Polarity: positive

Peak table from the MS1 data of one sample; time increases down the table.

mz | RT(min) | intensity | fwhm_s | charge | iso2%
776.405 | 13.61 | 1.4e2 | 17 | 2 | -
880.454 | 13.61 | 1.1e2 | 7 | - | -
525.351 | 13.61 | 7.9e1 | 10 | - | -
926.559 | 13.61 | 7.6e1 | 9 | - | -
718.401 | 13.61 | 7.5e1 | 9 | - | -
634.406 | 13.61 | 7.3e1 | 17 | - | -
858.944 | 13.61 | 6.5e1 | 11 | - | -
768.461 | 13.61 | 6.1e1 | 5 | - | -
555.360 | 13.61 | 5.9e1 | 11 | - | -
941.583 | 13.61 | 5.6e1 | 7 | - | -
689.409 | 13.62 | 1.8e2 | 14 | - | -
659.428 | 13.62 | 1.6e2 | 7 | - | -
694.416 | 13.62 | 1.4e2 | 8 | - | -
831.464 | 13.62 | 1.2e2 | 4 | - | -
441.196 | 13.62 | 1.0e2 | 16 | - | -
732.360 | 13.62 | 9.8e1 | 3 | - | -
821.470 | 13.62 | 9.8e1 | 8 | - | -
850.452 | 13.62 | 9.4e1 | 11 | - | -
752.495 | 13.62 | 9.2e1 | 11 | 1 | -
703.415 | 13.62 | 9.0e1 | 7 | - | -
873.470 | 13.62 | 8.8e1 | 6 | - | -
750.333 | 13.62 | 7.9e1 | 15 | - | -
524.361 | 13.62 | 7.1e1 | 4 | - | -
665.388 | 13.62 | 7.0e1 | 4 | - | -
751.468 | 13.62 | 6.2e1 | 3 | - | -
736.350 | 13.62 | 5.3e1 | 4 | - | -
878.456 | 13.63 | 1.9e2 | 15 | - | -
842.502 | 13.63 | 1.7e2 | 18 | - | -
647.403 | 13.63 | 1.2e2 | 13 | - | -
788.334 | 13.63 | 1.1e2 | 8 | - | -
881.428 | 13.63 | 1.1e2 | 16 | - | -
691.402 | 13.63 | 8.9e1 | 17 | - | -
833.445 | 13.63 | 8.8e1 | 19 | - | -
430.193 | 13.63 | 7.2e1 | 8 | - | -
618.412 | 13.63 | 7.2e1 | 22 | - | -
931.395 | 13.63 | 5.9e1 | 7 | - | -
573.373 | 13.63 | 5.8e1 | 12 | - | -
505.341 | 13.63 | 5.7e1 | 12 | - | -
859.470 | 13.64 | 2.1e2 | 16 | - | -
871.543 | 13.64 | 1.6e2 | 6 | 1 | -
560.387 | 13.64 | 1.5e2 | 5 | - | -
865.464 | 13.64 | 1.1e2 | 13 | - | -
837.439 | 13.64 | 5.7e1 | 3 | - | -
859.951 | 13.64 | 5.6e1 | 3 | - | -
383.160 | 13.64 | 5.4e1 | 9 | - | -
794.434 | 13.65 | 1.9e2 | 14 | - | -
646.426 | 13.65 | 1.9e2 | 18 | - | -
895.417 | 13.65 | 1.3e2 | 9 | - | -
854.519 | 13.65 | 1.2e2 | 16 | - | -
849.464 | 13.65 | 1.2e2 | 15 | - | -
860.454 | 13.65 | 1.2e2 | 12 | - | -
781.363 | 13.65 | 8.2e1 | 4 | - | -
889.452 | 13.65 | 6.9e1 | 5 | 1 | -
826.493 | 13.65 | 6.6e1 | 8 | - | -
671.409 | 13.65 | 6.2e1 | 10 | - | -
790.325 | 13.65 | 5.7e1 | 4 | - | -
562.369 | 13.65 | 5.4e1 | 14 | - | -
742.447 | 13.65 | 5.4e1 | 4 | - | -
801.453 | 13.66 | 1.7e2 | 10 | - | -
939.561 | 13.66 | 1.5e2 | 9 | 1 | -
660.437 | 13.66 | 8.0e1 | 5 | - | -
781.353 | 13.66 | 6.8e1 | 5 | - | -
855.533 | 13.66 | 6.0e1 | 5 | - | -
900.525 | 13.67 | 1.5e2 | 14 | - | -
848.470 | 13.67 | 1.2e2 | 18 | - | -
631.386 | 13.67 | 1.1e2 | 10 | - | -
475.295 | 13.67 | 8.3e1 | 2 | - | -
882.469 | 13.67 | 1.0e2 | 4 | - | -
796.507 | 13.67 | 7.3e1 | 5 | - | -
723.387 | 13.68 | 1.4e2 | 11 | - | -
623.277 | 13.68 | 9.1e1 | 8 | 1 | -
789.337 | 13.68 | 8.4e1 | 6 | - | -
524.359 | 13.68 | 7.0e1 | 13 | - | -
443.215 | 13.68 | 6.6e1 | 16 | - | -
797.340 | 13.69 | 1.2e2 | 11 | - | -
780.499 | 13.69 | 1.0e2 | 3 | - | -
880.436 | 13.69 | 9.1e1 | 4 | - | -
883.454 | 13.70 | 9.5e1 | 6 | - | -
799.326 | 13.70 | 6.4e1 | 7 | - | -
695.400 | 13.70 | 5.7e1 | 6 | - | -
665.369 | 13.70 | 5.6e1 | 6 | - | -
775.413 | 13.71 | 1.4e2 | 17 | - | -
609.266 | 13.71 | 1.0e2 | 8 | - | -
703.271 | 13.71 | 7.6e1 | 7 | - | -
672.411 | 13.71 | 6.8e1 | 8 | - | -
793.457 | 13.72 | 1.7e2 | 19 | - | -
801.461 | 13.72 | 1.6e2 | 5 | - | -
752.483 | 13.72 | 1.2e2 | 18 | - | -
649.366 | 13.72 | 8.9e1 | 4 | - | -
439.198 | 13.72 | 8.8e1 | 16 | - | -
831.470 | 13.72 | 8.0e1 | 7 | - | -
637.257 | 13.72 | 7.8e1 | 9 | - | -
864.465 | 13.72 | 7.8e1 | 6 | - | -
742.327 | 13.72 | 6.8e1 | 18 | - | -
690.416 | 13.72 | 6.8e1 | 6 | - | -
651.396 | 13.72 | 5.4e1 | 4 | - | -
281.061 | 13.72 | 1.3e2 | 11 | - | -
529.359 | 13.72 | 7.6e1 | 15 | - | -
674.278 | 13.72 | 7.6e1 | 13 | - | -
792.387 | 13.72 | 7.0e1 | 8 | - | -
825.497 | 13.72 | 5.7e1 | 3 | - | -
377.162 | 13.72 | 5.4e1 | 7 | - | -
673.436 | 13.73 | 9.5e1 | 11 | - | -
787.899 | 13.73 | 6.8e1 | 15 | 1 | -
669.256 | 13.73 | 6.8e1 | 12 | - | -
770.469 | 13.74 | 1.4e2 | 8 | - | -
712.434 | 13.74 | 6.8e1 | 16 | - | -
700.412 | 13.74 | 6.0e1 | 6 | - | -
795.342 | 13.75 | 1.6e2 | 8 | - | -
687.274 | 13.75 | 1.1e2 | 19 | 1 | -
703.278 | 13.75 | 1.0e2 | 10 | - | -
281.169 | 13.75 | 6.9e1 | 5 | - | -
779.361 | 13.75 | 6.8e1 | 9 | - | -
443.209 | 13.75 | 6.0e1 | 5 | - | -
724.449 | 13.76 | 2.3e2 | 6 | - | -
533.361 | 13.76 | 9.2e1 | 10 | - | -
781.370 | 13.76 | 7.8e1 | 4 | - | -
610.444 | 13.76 | 6.5e1 | 13 | - | -
794.454 | 13.77 | 1.4e2 | 4 | - | -
699.408 | 13.77 | 8.7e1 | 17 | - | -
753.481 | 13.77 | 6.4e1 | 8 | - | -
694.411 | 13.78 | 1.5e2 | 9 | - | -
687.398 | 13.78 | 1.5e2 | 9 | - | -
739.469 | 13.78 | 1.4e2 | 11 | - | -
785.901 | 13.78 | 1.0e2 | 17 | - | -
789.323 | 13.78 | 7.1e1 | 4 | - | -
511.274 | 13.78 | 6.9e1 | 10 | - | -
777.905 | 13.78 | 6.8e1 | 6 | 1 | -
804.488 | 13.78 | 1.2e2 | 7 | - | -
470.274 | 13.78 | 1.0e2 | 9 | 1 | -
422.198 | 13.78 | 6.8e1 | 16 | - | -
794.896 | 13.78 | 5.4e1 | 8 | - | -
753.276 | 13.79 | 8.7e1 | 9 | - | -
789.492 | 13.79 | 8.4e1 | 6 | - | -
767.453 | 13.79 | 8.3e1 | 5 | - | -
835.427 | 13.79 | 7.4e1 | 3 | - | -
525.348 | 13.79 | 7.4e1 | 6 | - | -
690.402 | 13.79 | 7.2e1 | 4 | - | -
776.896 | 13.79 | 7.0e1 | 16 | - | -
757.405 | 13.79 | 6.8e1 | 7 | - | -
463.299 | 13.79 | 5.9e1 | 6 | - | -
555.359 | 13.79 | 5.5e1 | 11 | - | -
641.429 | 13.80 | 2.2e2 | 19 | 1 | -
777.413 | 13.80 | 1.5e2 | 7 | - | -
545.370 | 13.80 | 1.4e2 | 8 | 1 | -
852.520 | 13.80 | 1.0e2 | 12 | - | -
792.416 | 13.80 | 6.7e1 | 2 | - | -
765.395 | 13.80 | 6.6e1 | 5 | - | -
650.393 | 13.80 | 6.0e1 | 3 | - | -
623.409 | 13.81 | 2.1e2 | 6 | 1 | -
607.421 | 13.81 | 1.5e2 | 17 | - | -
866.545 | 13.81 | 1.1e2 | 10 | - | -
430.196 | 13.81 | 1.1e2 | 20 | 2 | -
802.461 | 13.81 | 9.1e1 | 4 | - | -
867.537 | 13.81 | 6.3e1 | 3 | - | -
655.438 | 13.81 | 5.3e1 | 2 | - | -
828.471 | 13.82 | 1.1e2 | 4 | - | -
860.461 | 13.82 | 1.0e2 | 10 | - | -
672.405 | 13.82 | 8.6e1 | 10 | - | -
688.401 | 13.82 | 8.3e1 | 7 | - | -
501.344 | 13.82 | 7.4e1 | 8 | - | -
635.397 | 13.82 | 7.2e1 | 4 | - | -
921.533 | 13.82 | 6.7e1 | 8 | - | -
649.399 | 13.83 | 1.0e2 | 4 | - | -
839.511 | 13.83 | 9.5e1 | 8 | - | -
573.378 | 13.83 | 8.5e1 | 15 | 1 | -
280.259 | 13.83 | 9.6e1 | 10 | - | -
583.402 | 13.83 | 6.6e1 | 3 | 1 | -
628.449 | 13.83 | 6.0e1 | 8 | - | -
632.392 | 13.84 | 8.6e1 | 18 | - | -
853.530 | 13.84 | 5.4e1 | 4 | - | -
243.877 | 13.85 | 7.8e1 | 14 | - | -
397.173 | 13.85 | 6.5e1 | 11 | - | -
415.194 | 13.85 | 6.1e1 | 12 | - | -
184.984 | 13.86 | 6.8e1 | 5 | - | -
621.260 | 13.87 | 8.5e1 | 16 | - | -
654.264 | 13.88 | 6.8e1 | 16 | - | -
755.458 | 13.88 | 6.2e1 | 9 | - | -
614.463 | 13.89 | 5.6e1 | 4 | - | -
649.387 | 13.89 | 1.1e2 | 15 | 1 | -
558.376 | 13.89 | 7.6e1 | 19 | - | -
820.478 | 13.89 | 6.2e1 | 3 | - | -
613.469 | 13.89 | 5.8e1 | 10 | - | -
610.447 | 13.90 | 6.2e1 | 9 | - | -
665.400 | 13.91 | 7.2e1 | 8 | - | -
712.443 | 13.91 | 7.1e1 | 8 | - | -
772.385 | 13.91 | 6.8e1 | 6 | - | -
653.266 | 13.91 | 6.3e1 | 24 | - | -
835.438 | 13.92 | 1.1e2 | 6 | - | -
705.272 | 13.92 | 6.7e1 | 4 | - | -
635.401 | 13.92 | 6.6e1 | 4 | - | -
557.374 | 13.93 | 2.0e2 | 18 | - | -
860.475 | 13.93 | 1.0e2 | 4 | - | -
705.403 | 13.93 | 8.7e1 | 9 | - | -
753.480 | 13.93 | 6.1e1 | 4 | - | -
657.458 | 13.94 | 2.0e2 | 14 | 1 | -
446.205 | 13.94 | 9.8e1 | 5 | 2 | -
824.518 | 13.94 | 9.4e1 | 5 | - | -
719.416 | 13.94 | 8.2e1 | 7 | 1 | -
607.416 | 13.94 | 8.2e1 | 5 | - | -
